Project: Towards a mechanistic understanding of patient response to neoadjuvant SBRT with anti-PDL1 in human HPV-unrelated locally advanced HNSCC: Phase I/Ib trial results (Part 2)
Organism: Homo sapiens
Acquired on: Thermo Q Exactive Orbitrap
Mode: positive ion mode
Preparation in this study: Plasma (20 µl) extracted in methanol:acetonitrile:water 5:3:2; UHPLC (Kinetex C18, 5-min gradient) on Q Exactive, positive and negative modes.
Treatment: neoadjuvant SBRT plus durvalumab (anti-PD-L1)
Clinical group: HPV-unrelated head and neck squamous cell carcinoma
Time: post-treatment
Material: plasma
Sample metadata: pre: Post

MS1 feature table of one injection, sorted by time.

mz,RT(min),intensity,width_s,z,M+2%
236.957,0.77,8.7e4,9,-,-
348.937,0.77,8.7e4,4,-,-
171.006,0.77,8.0e4,6,-,-
334.975,0.77,7.2e4,3,-,-
189.928,0.77,5.7e4,1,-,-
864.721,0.77,4.9e4,4,-,-
133.930,0.77,4.7e4,3,-,-
95.044,0.77,4.3e4,4,-,-
207.981,0.77,3.5e4,2,-,-
216.981,0.78,5.2e5,8,-,-
99.092,0.78,1.2e5,6,-,-
134.928,0.78,6.4e4,9,-,-
187.931,0.78,6.0e4,4,-,-
145.990,0.78,5.0e4,9,-,-
178.949,0.78,4.9e4,7,-,-
261.009,0.78,4.7e4,13,-,-
177.951,0.79,2.3e5,7,-,-
108.023,0.79,1.1e5,7,-,-
199.180,0.79,4.1e4,6,-,-
701.845,0.79,3.6e4,4,-,-
150.058,0.79,3.8e5,2,-,-
795.849,0.79,2.7e5,2,-,-
172.956,0.79,2.6e5,7,-,-
763.828,0.79,2.5e5,2,-,-
423.007,0.79,2.0e5,10,-,-
687.829,0.79,2.0e5,6,-,-
272.007,0.79,1.9e5,7,-,-
218.978,0.79,1.8e5,7,-,-
313.034,0.79,1.3e5,4,-,-
133.032,0.79,1.1e5,2,-,-
431.029,0.79,6.6e4,4,-,-
623.026,0.79,6.5e4,2,-,-
181.049,0.79,4.7e4,3,-,-
452.010,0.79,4.3e4,1,-,-
324.946,0.79,4.1e4,3,-,-
152.995,0.79,4.1e4,4,-,-
142.985,0.79,4.0e4,2,-,-
719.855,0.79,4.0e4,4,-,-
381.986,0.79,3.8e4,4,-,-
138.995,0.79,3.7e4,5,-,-
331.007,0.80,4.5e5,14,-,-
332.004,0.80,4.1e5,13,-,-
463.960,0.80,3.5e5,4,-,-
462.962,0.80,2.8e5,4,-,-
281.922,0.80,1.7e5,8,-,-
333.001,0.80,1.7e5,7,-,-
655.988,0.80,1.6e5,3,-,-
495.930,0.80,1.6e5,4,-,-
643.034,0.80,1.4e5,4,-,-
654.988,0.80,1.2e5,4,-,-
132.957,0.80,1.1e5,7,-,-
464.956,0.80,1.1e5,5,-,-
431.000,0.80,1.0e5,4,-,-
460.961,0.80,1.0e5,4,-,-
455.959,0.80,9.4e4,4,-,-
621.052,0.80,9.1e4,2,-,-
329.006,0.80,7.8e4,14,-,-
277.971,0.80,6.6e4,8,-,-
264.964,0.80,6.1e4,5,-,-
256.030,0.80,5.5e4,7,-,-
527.002,0.80,5.4e4,3,-,-
637.016,0.80,4.5e4,2,-,-
182.022,0.80,4.2e4,6,-,-
193.965,0.80,4.1e4,5,-,-
117.102,0.80,2.8e5,7,-,-
172.004,0.80,1.9e5,6,-,-
127.979,0.80,1.5e5,9,-,-
450.959,0.80,1.3e5,4,-,-
115.087,0.80,1.0e5,28,-,-
120.025,0.80,7.9e4,2,-,-
645.818,0.80,6.7e4,11,-,-
321.998,0.80,6.6e4,6,-,-
176.983,0.80,6.2e4,10,-,-
135.003,0.80,6.0e4,4,-,-
155.003,0.80,5.9e4,5,-,-
124.956,0.80,5.9e4,9,-,-
218.024,0.80,5.3e4,5,-,-
129.980,0.80,5.2e4,10,-,-
166.954,0.80,5.1e4,3,-,-
677.970,0.80,4.6e4,3,-,-
100.957,0.80,4.4e4,5,-,-
506.995,0.80,4.3e4,8,-,-
143.070,0.80,4.2e4,6,-,-
211.008,0.80,3.9e4,3,-,-
329.985,0.80,3.9e4,2,-,-
689.845,0.81,1.3e5,6,-,-
89.071,0.81,7.2e4,16,-,-
112.519,0.81,6.1e4,2,-,-
282.930,0.81,5.3e4,6,-,-
131.985,0.81,8.4e4,7,-,-
473.949,0.82,1.8e5,11,-,-
134.039,0.82,1.7e5,6,-,-
388.955,0.82,1.3e5,12,-,-
113.071,0.82,1.3e5,60,-,-
106.086,0.82,1.1e5,5,-,-
106.520,0.82,1.1e5,8,-,-
181.033,0.82,8.1e4,4,-,-
130.988,0.82,8.1e4,7,-,-
319.014,0.82,7.8e4,8,-,-
107.019,0.82,7.8e4,10,-,-
342.030,0.82,5.9e4,4,-,-
140.082,0.82,5.2e4,7,-,-
346.931,0.82,4.7e4,8,-,-
132.983,0.82,3.6e4,3,-,-
153.993,0.82,3.5e4,2,-,-
130.978,0.82,1.6e5,11,-,-
159.013,0.82,9.9e4,4,-,-
561.937,0.82,5.4e4,6,-,-
72.044,0.82,5.3e4,28,-,-
317.939,0.82,5.2e4,4,-,-
90.091,0.82,5.0e4,5,-,-
183.029,0.82,4.3e4,3,-,-
228.008,0.82,3.8e4,3,-,-
347.928,0.83,7.8e4,11,-,-
180.034,0.83,6.8e4,4,-,-
233.982,0.83,5.1e4,5,-,-
107.518,0.83,5.0e4,4,-,-
116.107,0.84,1.7e5,5,-,-
96.515,0.84,6.7e4,6,-,-
148.988,0.84,6.2e4,10,-,-
315.079,0.84,5.9e4,12,-,-
299.932,0.84,4.9e4,3,-,-
145.097,0.84,4.8e4,5,-,-
188.978,0.84,3.8e4,2,-,-
196.045,0.84,3.1e4,2,-,-
186.993,0.84,4.1e4,7,-,-
167.017,0.84,4.0e4,2,-,-
112.967,0.85,3.3e4,3,-,-
490.975,0.85,3.2e4,2,-,-
199.008,0.85,3.0e4,2,-,-
301.003,0.85,8.9e4,10,-,-
307.024,0.85,6.9e4,10,-,-
325.006,0.86,9.8e4,6,-,-
98.096,0.86,5.6e4,30,-,-
326.003,0.86,5.5e4,6,-,-
510.861,0.86,1.1e5,7,-,-
134.117,0.86,9.0e4,5,-,-
535.948,0.86,7.5e4,6,-,-
120.102,0.86,4.6e4,3,-,-
143.034,0.87,1.0e5,2,-,-
189.039,0.87,7.3e4,4,-,-
92.071,0.87,5.5e4,24,-,-
117.066,0.87,3.5e4,3,-,-
689.925,0.87,3.3e4,4,-,-
402.087,0.88,4.9e5,2,-,-
68.997,0.88,2.5e5,3,-,-
763.827,0.88,2.4e5,2,-,-
212.008,0.88,1.9e5,3,-,-
229.155,0.88,1.8e5,3,-,-
211.058,0.88,1.8e5,2,-,-
202.118,0.88,1.7e5,2,-,-
133.032,0.88,1.6e5,2,-,-
87.007,0.88,1.6e5,3,-,-
621.005,0.88,1.5e5,3,1,-
171.029,0.88,1.5e5,2,-,-
308.021,0.88,1.0e5,2,-,-
125.023,0.88,1.0e5,3,-,-
180.029,0.88,9.0e4,3,-,-
152.034,0.88,9.0e4,2,-,-
350.015,0.88,8.9e4,21,-,-
459.954,0.88,7.9e4,10,-,-
599.057,0.88,6.8e4,2,-,-
656.987,0.88,6.4e4,7,-,-
651.981,0.88,5.3e4,7,-,-
207.050,0.88,4.9e4,4,-,-
235.071,0.88,4.7e4,5,-,-
458.007,0.88,4.6e4,4,-,-
130.050,0.88,5.3e5,2,-,-
634.006,0.88,4.6e5,3,1,12
393.982,0.88,4.1e5,4,1,-
633.007,0.88,3.5e5,2,-,-
328.983,0.88,2.8e5,8,-,-
433.978,0.88,2.8e5,3,1,78
469.999,0.88,2.5e5,3,1,-
615.035,0.88,2.3e5,2,-,-
123.044,0.88,2.0e5,3,-,-
631.007,0.88,1.7e5,3,-,-
451.988,0.88,1.7e5,3,-,-
335.977,0.88,1.7e5,7,-,-
539.955,0.88,1.5e5,6,1,-
192.069,0.88,1.4e5,2,-,-
488.880,0.88,1.2e5,11,-,-
215.128,0.88,1.2e5,62,-,-
538.957,0.88,1.2e5,6,-,-
119.049,0.88,1.2e5,2,-,-
415.964,0.88,1.1e5,8,-,-
374.108,0.88,1.1e5,2,-,-
446.004,0.88,1.0e5,4,-,-
427.981,0.88,9.7e4,5,-,-
199.042,0.88,9.4e4,4,-,-
201.955,0.88,9.4e4,15,-,-
380.010,0.88,9.2e4,10,-,-
629.999,0.88,8.7e4,3,-,-
647.026,0.88,8.2e4,2,-,-
322.076,0.88,8.2e4,3,-,-
538.035,0.88,7.9e4,4,-,-
446.974,0.88,7.9e4,4,-,-
526.954,0.88,7.8e4,7,-,-
235.092,0.88,7.5e4,6,-,-
162.076,0.88,6.6e4,2,-,-
338.985,0.88,6.5e4,6,-,-
445.975,0.88,6.4e4,3,-,-
220.994,0.88,5.8e4,4,-,-
536.956,0.88,5.6e4,8,-,-
304.983,0.88,5.5e4,7,-,-
761.829,0.88,5.1e4,6,-,-
702.888,0.88,4.1e4,5,-,-
199.169,0.88,3.9e4,5,-,-
256.102,0.88,3.1e4,2,-,-
309.985,0.88,3.1e4,3,-,-
426.982,0.89,1.0e5,5,-,-
349.017,0.89,9.4e4,31,-,-
686.918,0.89,6.5e4,3,-,-
307.991,0.89,5.6e4,12,-,-
351.012,0.89,4.7e4,11,-,-
186.112,0.89,4.2e4,9,-,-
333.962,0.89,3.9e4,3,-,-
690.923,0.89,3.6e4,3,-,-
291.982,0.89,9.9e4,8,-,-
285.984,0.89,5.6e4,9,-,-
335.986,0.89,5.6e4,11,-,-
245.980,0.89,5.4e4,11,-,-
359.008,0.89,4.4e4,7,-,-
674.834,0.89,3.8e4,4,-,-
124.039,0.89,3.7e4,5,-,-
305.967,0.90,2.5e5,8,-,-
475.945,0.90,7.1e4,10,-,-
324.128,0.90,7.1e4,4,-,-
221.493,0.90,5.5e4,5,-,-
166.007,0.90,4.9e4,6,-,-
96.515,0.90,4.7e4,8,-,-
329.984,0.90,4.1e4,3,-,-
296.954,0.90,3.4e4,3,-,-
127.075,0.91,6.0e4,26,-,-
619.974,0.91,5.3e4,7,-,-
167.017,0.91,4.2e4,5,-,-
199.180,0.91,3.2e4,4,-,-
291.975,0.92,4.5e5,14,-,-
310.003,0.92,8.6e4,6,-,-
294.959,0.92,8.4e4,8,-,-
328.014,0.92,6.5e4,7,-,-
112.519,0.92,5.6e4,6,-,-
166.506,0.92,4.8e4,7,-,-
318.999,0.92,4.8e4,14,-,-
286.983,0.92,4.5e4,12,-,-
304.024,0.92,4.4e4,6,-,-
237.087,0.92,4.4e4,16,-,-
342.030,0.92,4.2e4,2,-,-
256.030,0.92,4.0e4,1,-,-
316.941,0.92,3.8e4,8,-,-
73.065,0.92,3.5e4,10,-,-
168.013,0.92,4.2e5,7,-,-
196.008,0.92,1.4e5,8,-,-
238.988,0.92,1.0e5,13,-,-
196.993,0.92,7.1e4,10,-,-
317.939,0.92,5.4e4,10,-,-
325.006,0.92,5.1e4,3,-,-
183.101,0.92,5.0e4,8,-,-
282.930,0.92,4.9e4,9,-,-
243.986,0.93,1.4e5,17,-,-
144.997,0.93,8.0e4,10,-,-
293.973,0.93,6.0e4,13,-,-
166.018,0.93,5.1e4,10,-,-
264.964,0.93,5.1e4,14,-,-
172.993,0.93,5.0e4,8,-,-
342.015,0.93,4.9e4,22,-,-
141.102,0.93,4.8e4,24,-,-
291.951,0.93,4.0e5,16,-,-
288.983,0.93,7.4e4,14,-,-
154.997,0.93,4.3e4,7,-,-
170.010,0.93,4.1e4,4,-,-
169.097,0.93,3.7e4,8,-,-
155.070,0.93,3.3e4,3,-,-
314.982,0.94,4.9e4,5,-,-
240.987,0.94,1.3e5,16,-,-
235.003,0.94,7.0e4,18,-,-
265.980,0.94,5.3e4,5,-,-
142.086,0.94,3.9e4,10,-,-
132.048,0.94,3.8e4,2,-,-
125.107,0.95,4.5e5,5,-,-
219.966,0.95,1.6e5,19,-,-
214.003,0.95,1.0e5,11,-,-
162.149,0.95,8.1e4,22,-,-
130.982,0.95,6.0e4,10,-,-
299.933,0.96,6.0e4,10,-,-
100.039,0.96,5.8e4,54,-,-
153.002,0.96,4.9e4,12,-,-
139.018,0.96,4.9e4,32,-,-
195.049,0.96,3.6e4,6,-,-
244.987,0.96,3.0e4,6,-,-
238.091,0.97,1.6e5,13,-,-
283.919,0.97,6.8e4,15,-,-
291.982,0.97,5.4e4,7,-,-
198.041,0.97,3.3e4,6,-,-
674.834,0.97,3.2e4,4,-,-
173.081,0.98,4.6e4,11,-,-
75.063,0.98,2.8e4,2,-,-
112.520,0.98,7.4e4,5,-,-
298.949,0.99,3.9e4,11,-,-
70.492,0.99,2.7e4,6,-,-
153.998,1.00,4.7e5,11,-,-
172.977,1.00,3.3e5,15,-,-
196.045,1.00,3.2e5,12,-,-
133.105,1.00,2.9e5,12,-,-
281.922,1.00,2.3e5,14,-,-
224.039,1.00,2.0e5,13,-,-
332.977,1.00,1.7e5,15,-,-
152.939,1.00,1.5e5,40,-,-
237.954,1.00,1.4e5,25,-,-
324.217,1.00,1.0e5,28,-,-
322.949,1.00,1.0e5,15,-,-
134.928,1.00,9.2e4,39,-,-
181.993,1.00,8.3e4,14,-,-
193.965,1.00,7.7e4,40,-,-
201.024,1.00,4.8e4,13,-,-
194.049,1.00,4.5e4,9,-,-
324.946,1.00,4.0e4,10,-,-
234.133,1.00,3.5e4,6,-,-
235.092,1.00,3.1e4,2,-,-
172.018,1.00,2.7e4,3,-,-
152.003,1.00,6.1e4,10,-,-
101.011,1.00,3.7e4,4,-,-
199.180,1.00,3.1e4,26,-,-
338.034,1.00,3.0e4,5,-,-
179.093,1.01,3.4e4,5,-,-
187.940,1.01,2.6e4,4,-,-
104.107,1.04,3.8e5,23,-,-
143.118,1.04,1.4e5,23,-,-
236.957,1.04,1.2e5,20,-,-
447.106,1.04,1.1e5,3,-,-
122.547,1.04,1.0e5,13,-,-
194.117,1.04,7.9e4,8,-,-
87.055,1.04,6.5e4,42,-,-
120.102,1.04,5.9e4,12,-,-
129.102,1.04,5.6e4,24,-,-
146.081,1.04,5.5e4,12,-,-
127.123,1.04,5.5e4,22,-,-
142.123,1.04,5.2e4,25,-,-
158.118,1.04,5.1e4,23,-,-
155.994,1.04,4.5e4,15,-,-
109.101,1.04,3.9e4,13,-,-
214.988,1.04,3.4e4,29,-,-
168.123,1.04,3.0e4,2,-,-
204.989,1.04,2.9e4,3,-,-
153.127,1.04,2.7e4,4,-,-
158.081,1.04,2.6e4,6,-,-
88.503,1.06,6.8e4,19,-,-
252.943,1.07,3.1e4,8,-,-
295.988,1.07,3.0e4,3,-,-
154.050,1.07,1.6e5,5,-,-
154.936,1.07,5.3e4,30,-,-
124.039,1.07,2.9e4,4,-,-
177.952,1.08,2.8e5,32,-,-
176.953,1.08,2.6e5,28,-,-
181.026,1.08,1.9e5,6,-,-
144.138,1.08,1.1e5,23,-,-
145.134,1.08,1.0e5,22,-,-
100.014,1.08,9.9e4,40,-,-
198.052,1.08,5.5e4,7,-,-
185.114,1.08,5.3e4,22,-,-
159.113,1.08,5.0e4,20,-,-
160.133,1.08,4.6e4,23,-,-
238.952,1.08,4.1e4,24,-,-
101.011,1.08,4.1e4,4,-,-
297.897,1.08,3.3e4,5,-,-
86.084,1.08,3.1e4,3,-,-
85.078,1.08,2.9e4,13,-,-
156.997,1.08,2.9e4,3,-,-
85.028,1.08,2.7e4,9,-,-
124.978,1.08,2.7e4,4,-,-
145.985,1.08,2.4e4,4,-,-
79.018,1.09,5.4e4,41,-,-
198.017,1.09,3.7e4,15,-,-
172.152,1.09,3.4e4,8,-,-
241.216,1.09,2.6e4,2,-,-
81.053,1.09,1.7e5,24,-,-
233.055,1.09,2.7e4,4,-,-
96.961,1.09,2.6e4,5,-,-
199.029,1.10,1.0e5,41,-,-
151.941,1.10,9.0e4,36,-,-
226.084,1.10,4.0e4,8,-,-
149.988,1.10,3.8e4,15,-,-
145.980,1.10,3.3e4,28,-,-
253.074,1.10,3.2e4,12,-,-
220.051,1.10,3.0e4,3,-,-
179.093,1.10,2.7e4,3,-,-
652.732,1.10,2.6e4,6,-,-
218.139,1.10,1.6e5,5,-,-
219.975,1.10,3.8e4,25,-,-
114.971,1.10,3.6e4,13,-,-
184.060,1.10,3.2e4,4,-,-
101.509,1.11,9.4e4,52,-,-
129.055,1.11,3.4e4,2,-,-
208.039,1.11,2.5e4,2,-,-
101.011,1.12,3.7e4,5,-,-
117.959,1.12,2.7e5,51,-,-
266.086,1.12,4.8e4,15,-,-
232.980,1.12,4.1e4,8,-,-
160.097,1.12,3.9e4,19,-,-
73.065,1.12,3.6e4,8,-,-
